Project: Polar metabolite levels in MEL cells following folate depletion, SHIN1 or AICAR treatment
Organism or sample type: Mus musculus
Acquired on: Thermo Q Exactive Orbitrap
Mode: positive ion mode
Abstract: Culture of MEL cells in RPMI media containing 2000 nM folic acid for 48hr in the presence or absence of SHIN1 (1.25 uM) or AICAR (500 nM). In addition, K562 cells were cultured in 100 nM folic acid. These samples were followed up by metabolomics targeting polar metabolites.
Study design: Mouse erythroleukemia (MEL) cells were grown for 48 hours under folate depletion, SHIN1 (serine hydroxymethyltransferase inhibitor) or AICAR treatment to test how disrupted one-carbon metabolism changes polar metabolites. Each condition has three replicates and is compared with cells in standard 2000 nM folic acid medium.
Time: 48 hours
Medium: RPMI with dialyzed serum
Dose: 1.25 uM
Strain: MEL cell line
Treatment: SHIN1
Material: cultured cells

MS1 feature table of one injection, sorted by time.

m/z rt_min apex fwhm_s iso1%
332.091 8.59 2.8e5 13 -
438.106 8.59 2.7e5 7 -
276.035 8.59 2.7e5 7 -
356.119 8.59 2.7e5 7 -
339.140 8.59 2.7e5 13 -
319.077 8.59 2.6e5 15 -
412.049 8.59 2.6e5 11 9
201.040 8.59 2.5e5 9 -
312.093 8.59 2.5e5 9 -
246.022 8.59 2.5e5 11 -
246.061 8.59 2.5e5 18 -
450.049 8.59 2.5e5 5 -
390.067 8.59 2.4e5 8 -
363.121 8.59 2.4e5 7 -
182.045 8.59 2.4e5 20 -
338.109 8.59 2.4e5 24 -
188.056 8.59 2.4e5 11 -
341.124 8.59 2.2e5 6 -
116.034 8.59 2.2e5 36 -
393.287 8.59 2.2e5 7 -
152.072 8.59 2.2e5 14 -
218.114 8.59 2.1e5 16 -
171.077 8.59 2.0e5 25 -
290.087 8.59 2.0e5 25 -
244.191 8.59 2.0e5 23 -
319.064 8.59 1.9e5 9 -
112.040 8.59 1.9e5 18 -
370.117 8.59 1.8e5 24 -
390.044 8.59 1.8e5 9 -
342.120 8.61 1.0e6 7 14
261.072 8.61 4.2e5 13 -
354.084 8.61 3.6e5 9 6
374.070 8.63 1.7e6 9 11
274.092 8.63 1.6e6 11 9
129.018 8.63 1.3e6 11 -
238.092 8.63 1.3e6 18 -
176.092 8.63 1.3e6 23 -
275.088 8.63 1.2e6 28 11
314.085 8.63 1.2e6 9 8
230.027 8.63 1.1e6 11 -
130.050 8.63 1.1e6 25 -
208.082 8.63 1.1e6 20 -
322.107 8.63 1.1e6 7 17
299.038 8.63 9.9e5 7 5
221.113 8.63 9.9e5 11 -
214.032 8.63 9.5e5 27 -
260.172 8.63 7.5e5 10 -
265.140 8.63 6.9e5 10 -
276.072 8.63 6.7e5 8 -
347.076 8.63 6.6e5 7 -
230.114 8.63 6.6e5 14 -
241.035 8.63 6.4e5 11 -
177.051 8.63 5.6e5 11 -
138.600 8.63 5.5e5 11 -
352.105 8.63 5.1e5 5 -
256.043 8.63 5.1e5 7 -
319.114 8.63 5.0e5 14 6
212.056 8.63 4.8e5 11 -
163.072 8.63 4.2e5 34 -
164.056 8.63 4.2e5 11 -
360.140 8.63 4.1e5 15 8
189.985 8.63 4.1e5 14 -
184.108 8.63 3.5e5 20 -
357.060 8.63 3.4e5 7 -
236.113 8.63 3.3e5 11 -
215.067 8.63 2.8e5 25 -
341.012 8.63 2.6e5 9 -
207.098 8.63 2.5e5 18 -
310.201 8.63 2.4e5 32 -
251.051 8.63 2.2e5 9 -
283.050 8.63 2.2e5 7 -
786.601 8.63 2.2e5 16 -
153.066 8.63 2.1e5 14 -
363.050 8.63 2.1e5 7 -
287.039 8.63 2.1e5 9 -
275.135 8.63 2.0e5 16 -
130.159 8.63 1.9e5 18 -
380.083 8.63 1.9e5 19 -
315.012 8.63 1.9e5 7 -
402.067 8.63 1.9e5 9 -
346.079 8.63 1.8e5 9 -
282.065 8.63 1.8e5 9 -
401.215 8.65 9.5e5 16 19
410.110 8.65 2.0e5 7 -
172.061 8.67 9.5e5 16 -
191.103 8.67 6.9e5 14 -
250.051 8.67 2.6e5 20 -
84.045 8.67 2.6e5 34 -
387.089 8.67 1.9e5 14 -
146.081 8.67 1.8e5 25 -
110.071 8.70 1.2e6 9 -
78.067 8.70 8.3e5 9 -
124.073 8.70 3.9e5 14 -
311.109 8.70 3.0e5 9 -
358.197 8.72 3.1e5 8 22
107.066 8.74 1.2e6 16 -
231.048 8.74 3.1e5 9 -
328.114 8.74 2.0e5 14 -
226.092 8.74 2.0e5 9 -
146.093 8.74 2.0e5 20 -
432.155 8.76 4.2e5 15 19
332.147 8.78 1.2e6 11 11
230.186 8.78 1.0e6 16 -
375.199 8.78 4.5e5 18 9
950.821 8.78 3.4e5 9 -
225.048 8.78 2.5e5 18 -
181.009 8.78 2.3e5 11 -
142.087 8.78 2.0e5 9 -
90.091 8.78 1.8e5 11 -
335.095 8.80 2.2e5 12 -
118.079 8.82 1.5e6 14 -
164.085 8.82 5.9e5 14 -
157.074 8.82 4.6e5 11 -
310.113 8.82 4.2e5 11 -
86.096 8.82 3.3e5 9 -
125.000 8.85 1.6e6 9 -
251.124 8.85 1.1e6 11 -
257.997 8.85 8.2e5 6 -
258.076 8.85 3.3e5 14 -
132.025 8.85 2.9e5 9 -
258.056 8.85 2.0e5 7 -
296.066 8.89 1.4e6 14 -
402.133 8.89 1.2e6 16 15
283.110 8.89 9.7e5 11 -
258.133 8.89 7.6e5 14 -
133.063 8.89 5.5e5 9 -
133.080 8.89 3.9e5 11 -
71.073 8.89 2.8e5 16 -
269.095 8.89 2.7e5 10 -
344.074 8.89 2.6e5 9 -
199.181 8.89 2.4e5 27 -
256.108 8.89 2.3e5 10 -
321.106 8.89 2.1e5 7 -
335.081 8.89 2.0e5 16 -
261.172 8.91 4.0e5 16 -
318.078 8.91 3.9e5 11 -
401.137 8.91 2.6e5 16 -
262.103 8.93 1.2e6 10 38
446.160 8.93 1.1e6 16 19
698.266 8.93 1.1e6 9 -
343.153 8.93 9.5e5 17 -
397.154 8.93 6.3e5 8 -
296.098 8.93 5.6e5 12 -
432.144 8.93 5.0e5 11 -
98.984 8.93 3.7e5 11 -
537.196 8.93 3.6e5 7 -
294.109 8.93 3.3e5 14 -
469.199 8.93 3.3e5 14 -
440.061 8.93 3.1e5 16 -
194.078 8.93 3.0e5 16 -
322.124 8.93 2.8e5 10 -
261.605 8.93 2.7e5 9 -
159.077 8.93 2.7e5 27 -
302.063 8.93 2.5e5 11 -
431.147 8.93 2.1e5 7 -
71.072 8.93 1.9e5 16 -
384.065 8.93 1.8e5 16 -
361.087 8.95 1.6e6 15 -
261.180 8.95 2.7e5 16 -
312.121 8.95 1.9e5 14 -
132.071 8.97 1.1e6 18 -
258.217 8.97 8.9e5 7 -
132.070 8.97 8.9e5 18 -
386.169 8.97 4.7e5 8 -
132.106 8.97 3.6e5 16 -
258.145 8.97 3.4e5 12 -
297.069 8.97 3.1e5 12 -
337.090 8.99 2.5e5 22 -
258.140 9.01 7.7e5 6 -
258.160 9.01 2.9e5 3 -
445.163 9.01 2.8e5 16 -
340.154 9.01 2.6e5 14 -
130.063 9.01 2.1e5 9 -
310.201 9.01 2.1e5 7 -
405.209 9.02 6.7e5 11 20
83.061 9.04 6.7e5 14 -
230.096 9.04 4.6e5 14 -
402.094 9.04 3.5e5 11 -
198.124 9.04 3.3e5 9 -
156.053 9.04 3.2e5 11 -
334.124 9.04 3.0e5 11 -
131.118 9.04 2.1e5 14 -
427.390 9.04 1.9e5 9 -
370.197 9.04 1.9e5 23 -
244.191 9.04 1.8e5 16 -
309.130 9.06 7.3e5 10 23
308.109 9.06 3.2e5 9 -
277.103 9.08 8.3e5 10 11
193.083 9.08 5.4e5 11 -
173.056 9.08 3.6e5 11 -
297.058 9.08 3.1e5 10 -
153.053 9.08 2.9e5 9 -
97.991 9.08 2.6e5 64 -
162.076 9.08 2.3e5 9 -
139.018 9.08 2.3e5 18 -
232.043 9.08 2.3e5 9 -
122.085 9.08 2.3e5 9 -
328.187 9.08 2.2e5 9 -
164.067 9.08 2.2e5 16 -
349.088 9.08 2.1e5 11 -
168.069 9.08 2.0e5 18 -
118.066 9.08 1.9e5 14 -
203.053 9.12 6.0e5 14 -
234.077 9.12 4.9e5 18 -
376.129 9.12 4.6e5 11 13
329.146 9.12 3.7e5 14 -
240.072 9.12 2.9e5 9 -
302.071 9.12 2.4e5 16 -
214.032 9.12 2.1e5 9 -
307.027 9.12 2.0e5 8 -
355.068 9.12 2.0e5 17 -
241.155 9.12 2.0e5 43 -
373.086 9.12 2.0e5 7 -
261.108 9.14 4.7e5 13 -
320.091 9.16 1.5e6 15 -
335.095 9.16 3.4e5 11 -
143.046 9.16 3.3e5 11 -
248.035 9.16 3.1e5 14 -
330.140 9.16 2.7e5 23 6
342.073 9.18 3.0e5 15 -
130.054 9.20 1.2e6 14 -
154.101 9.20 7.7e5 14 -
191.041 9.20 6.7e5 11 -
189.124 9.20 3.2e5 16 -
130.058 9.20 2.2e5 23 -
130.045 9.23 1.6e6 18 -
147.082 9.23 1.5e6 14 -
130.043 9.23 6.2e5 14 -
151.048 9.23 6.1e5 14 -
185.033 9.23 6.1e5 14 -
147.028 9.23 5.6e5 16 -
235.634 9.23 4.8e5 14 -
201.051 9.23 4.3e5 18 -
130.010 9.23 4.2e5 18 -
152.032 9.23 4.1e5 14 -
130.042 9.23 3.5e5 11 -
316.127 9.23 2.9e5 9 -
210.073 9.23 2.6e5 11 -
215.223 9.23 2.4e5 39 -
274.056 9.23 1.8e5 16 -
358.165 9.25 6.3e5 11 16
394.136 9.27 9.3e5 10 9
131.047 9.27 9.2e5 16 -
293.146 9.27 3.8e5 10 -
315.128 9.27 3.3e5 9 -
445.743 9.27 3.1e5 7 -
119.090 9.27 2.2e5 39 -
524.059 9.29 4.8e5 11 12
147.069 9.31 7.4e5 16 -
126.022 9.31 5.8e5 14 -
384.549 9.31 4.5e5 10 4
197.093 9.31 3.2e5 32 -
279.686 9.31 2.7e5 9 41
177.087 9.31 2.0e5 30 -
199.181 9.31 1.8e5 43 -
686.098 9.35 1.4e6 16 27
73.790 9.35 1.2e6 9 -
130.046 9.35 9.4e5 9 -
73.789 9.35 7.7e5 9 -
428.037 9.35 7.2e5 11 12
424.571 9.35 3.0e5 8 -
220.082 9.35 3.0e5 27 -
219.061 9.35 2.5e5 16 -
536.112 9.35 2.5e5 13 -
188.103 9.35 2.5e5 21 -
768.090 9.35 2.3e5 14 -
384.051 9.35 1.9e5 6 -
345.560 9.35 1.8e5 10 -
133.066 9.39 3.4e5 9 -
281.062 9.39 2.8e5 11 5
132.077 9.39 2.7e5 16 -
848.134 9.39 2.5e5 9 -
385.172 9.39 2.2e5 10 -
331.062 9.39 2.0e5 9 -
298.040 9.40 6.9e5 11 2
263.003 9.40 2.6e5 13 -
141.018 9.42 9.0e5 14 -
177.025 9.42 6.3e5 14 -
134.058 9.42 5.7e5 14 -
74.024 9.42 5.2e5 14 -
361.057 9.42 4.7e5 8 4
129.018 9.42 4.2e5 11 -
323.145 9.42 3.9e5 11 20
383.040 9.42 3.0e5 8 -
157.061 9.42 2.6e5 11 -
287.084 9.42 2.5e5 8 -
378.084 9.42 2.4e5 9 7
265.114 9.42 2.3e5 8 -
231.098 9.42 2.3e5 39 -
457.158 9.42 2.0e5 13 39
493.112 9.42 2.0e5 8 38
345.127 9.42 1.9e5 8 -
258.061 9.44 4.3e5 14 4
389.178 9.44 3.3e5 10 -
342.042 9.44 1.9e5 8 -
268.103 9.46 1.4e6 11 9
192.051 9.46 1.1e6 18 -
171.017 9.46 4.5e5 11 -
329.062 9.46 4.1e5 10 -
205.082 9.46 3.7e5 11 -
194.066 9.46 3.7e5 16 -
139.087 9.46 3.0e5 16 -
404.113 9.46 2.9e5 8 20
365.131 9.46 2.3e5 6 -
276.072 9.46 2.2e5 14 -
219.996 9.46 2.2e5 11 -
467.055 9.46 2.0e5 13 -
199.022 9.46 2.0e5 11 -
207.062 9.46 1.9e5 11 -
420.108 9.48 3.2e5 10 21
255.059 9.48 2.5e5 10 -
233.077 9.50 1.2e6 11 -
180.087 9.50 1.2e6 23 -
473.120 9.50 1.0e6 13 18
174.040 9.50 1.0e6 39 -
361.183 9.50 9.9e5 14 13
172.061 9.50 9.8e5 16 -
144.066 9.50 6.6e5 18 -
334.125 9.50 4.9e5 11 13
308.019 9.50 4.3e5 11 -
294.082 9.50 4.0e5 14 3
322.125 9.50 3.4e5 7 -
210.061 9.50 2.6e5 23 -
118.050 9.50 2.3e5 21 -
176.103 9.50 2.0e5 18 -
112.051 9.50 2.0e5 14 -
344.066 9.50 2.0e5 10 -
161.056 9.50 1.9e5 16 -
146.045 9.50 1.9e5 21 -
292.042 9.52 1.2e6 11 16
321.093 9.52 5.5e5 14 13
306.082 9.52 2.9e5 19 7
190.071 9.54 1.7e6 11 -
86.060 9.54 1.3e6 14 -
338.342 9.54 1.3e6 24 25
339.104 9.54 1.2e6 13 10
191.067 9.54 1.0e6 14 -
188.019 9.54 1.0e6 11 -
361.086 9.54 6.0e5 16 14
134.045 9.54 3.2e5 11 -
248.077 9.54 2.4e5 14 -
216.098 9.54 2.3e5 16 -
240.143 9.54 2.1e5 25 -
209.077 9.54 2.1e5 16 -
213.048 9.54 2.1e5 14 -
310.201 9.54 2.0e5 16 -
142.014 9.54 1.9e5 11 -
293.098 9.54 1.9e5 16 -
279.119 9.54 1.9e5 16 -
215.067 9.54 1.9e5 16 -
361.172 9.56 4.2e5 10 6
305.098 9.56 2.9e5 13 -
87.044 9.58 1.2e6 11 -
219.098 9.58 1.1e6 27 -
263.088 9.58 7.7e5 10 -
231.983 9.58 6.9e5 14 -
159.998 9.58 5.1e5 11 -
238.092 9.58 4.5e5 16 -
226.180 9.58 3.6e5 23 -
264.072 9.58 3.3e5 11 -
217.082 9.58 2.8e5 18 -
120.045 9.58 2.7e5 9 -
229.046 9.58 2.2e5 9 -
204.087 9.58 2.2e5 23 -
163.072 9.58 2.1e5 43 -
265.103 9.58 1.8e5 16 -
267.098 9.60 8.5e5 11 -
366.097 9.60 4.9e5 10 22
272.088 9.60 2.1e5 10 -
315.031 9.60 1.8e5 7 -
264.108 9.61 6.5e5 10 -
276.196 9.61 6.3e5 24 22
246.098 9.61 5.4e5 9 -
152.072 9.61 4.5e5 11 -
296.109 9.61 4.1e5 8 -
245.077 9.61 3.6e5 21 -
276.119 9.61 3.5e5 9 -
203.114 9.61 3.4e5 14 -
167.083 9.61 3.1e5 14 -
440.977 9.61 3.0e5 11 23
201.051 9.61 2.7e5 11 -
184.028 9.61 2.3e5 9 -
175.035 9.61 2.2e5 9 -
291.082 9.61 2.1e5 17 -
172.133 9.61 2.0e5 43 -
297.093 9.61 2.0e5 10 -
344.182 9.63 3.4e5 10 20
252.108 9.65 1.5e6 10 11
228.090 9.65 6.4e5 25 -
384.115 9.65 5.3e5 10 14
175.072 9.65 5.2e5 11 -
150.076 9.65 4.9e5 9 -
338.120 9.65 4.0e5 9 5
304.118 9.65 3.0e5 8 -
333.177 9.65 2.9e5 10 -
173.056 9.65 2.6e5 18 -
169.134 9.65 2.2e5 18 -
391.194 9.65 2.1e5 10 -
110.057 9.69 1.4e6 16 -
330.073 9.69 3.9e5 10 -
